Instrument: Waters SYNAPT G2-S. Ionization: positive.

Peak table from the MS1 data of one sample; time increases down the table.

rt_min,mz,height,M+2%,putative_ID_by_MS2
3.34,229.122,2.7e3,-,
3.34,130.065,2.4e3,-,
3.34,295.093,2.3e3,-,
3.39,272.185,1.8e4,-,
3.39,267.122,7.2e3,-,
3.39,330.227,5.7e3,-,
3.39,287.147,3.2e3,-,
3.39,307.115,2.3e3,-,
3.39,273.167,1.8e3,-,
3.45,284.185,1.2e4,-,
3.45,385.146,1.1e4,-,
3.45,229.141,1.8e3,-,
3.53,221.078,2.4e4,-,
3.53,181.086,1.9e4,-,
3.53,135.081,1.1e4,-,
3.53,346.222,1.1e4,-,
3.53,237.044,6.1e3,-,
3.53,135.045,4.3e3,-,
3.53,163.076,3.8e3,-,
3.53,429.185,1.8e3,-,
3.53,235.169,1.7e3,-,
3.53,423.128,1.7e3,-,
3.59,411.199,4.7e3,-,
3.59,462.232,3.8e3,-,
3.59,305.186,2.4e3,-,
3.59,293.146,2.2e3,-,
3.67,332.243,1.1e4,-,
3.67,267.121,5.7e3,-,
3.67,213.160,3.5e3,-,
3.67,115.055,2.2e3,-,
3.73,304.158,4.4e3,-,
3.73,349.089,2.9e3,-,
3.73,367.136,2.6e3,-,
3.73,287.131,2.6e3,-,
3.73,209.116,2.1e3,-,
3.80,483.147,1.1e4,-,
3.80,302.196,8.0e3,-,
3.80,130.066,5.4e3,-,
3.80,328.211,3.5e3,-,
3.80,359.131,3.3e3,-,
3.80,344.243,2.6e3,-,
3.86,383.131,1.9e4,-,
3.86,207.101,2.7e3,-,
3.92,131.050,1.2e5,-,
3.92,103.055,6.5e4,-,
3.92,118.066,8.3e3,-,
3.92,233.117,4.5e3,-,
3.92,425.144,4.4e3,-,
3.92,241.068,3.2e3,-,
3.92,407.132,2.4e3,-,
3.92,137.060,2.3e3,-,
3.92,263.089,2.2e3,-,
3.92,251.126,2.0e3,-,
3.92,481.130,2.0e3,-,
4.00,185.115,6.7e3,-,
4.06,273.075,8.0e3,-,
4.19,369.151,2.8e4,-,
4.19,265.104,4.2e3,-,
4.19,197.081,3.7e3,-,C10H13O4+
4.19,211.094,3.5e3,-,
4.19,293.137,1.7e3,-,
4.33,397.146,1.7e3,-,
4.39,130.066,6.2e4,-,
4.39,409.146,2.6e3,-,
4.39,355.171,1.8e3,-,
4.39,221.079,1.8e3,-,
4.46,293.146,3.3e5,-,
4.46,271.165,1.5e5,-,
4.46,130.050,3.1e4,-,
4.46,254.139,1.9e4,-,
4.46,129.066,1.5e4,-,
4.46,125.097,1.2e4,-,
4.46,328.211,8.0e3,-,
4.46,315.128,7.4e3,-,
4.46,295.152,5.5e3,-,
4.46,253.155,4.5e3,-,
4.46,185.023,3.8e3,-,
4.46,280.087,3.6e3,-,
4.46,276.121,3.5e3,-,
4.46,273.170,2.7e3,-,
4.46,409.183,2.3e3,-,
4.46,265.122,2.1e3,-,
4.52,369.152,8.2e5,-,
4.52,311.148,6.7e4,-,C16H23O6+
4.52,429.172,5.8e4,-,C18H30NaO10+
4.52,385.123,2.7e4,-,
4.52,135.117,2.0e4,-,
4.52,391.133,1.8e4,-,
4.52,265.143,1.7e4,-,
4.52,107.086,1.4e4,-,
4.52,193.120,1.2e4,-,
4.52,247.133,1.1e4,-,
4.52,153.128,1.0e4,-,
4.52,275.127,8.2e3,-,
4.52,509.161,6.8e3,-,
4.52,445.144,5.3e3,-,
4.52,197.081,4.7e3,-,
4.52,329.159,4.5e3,-,
4.52,149.133,4.2e3,-,
4.52,172.976,4.1e3,-,
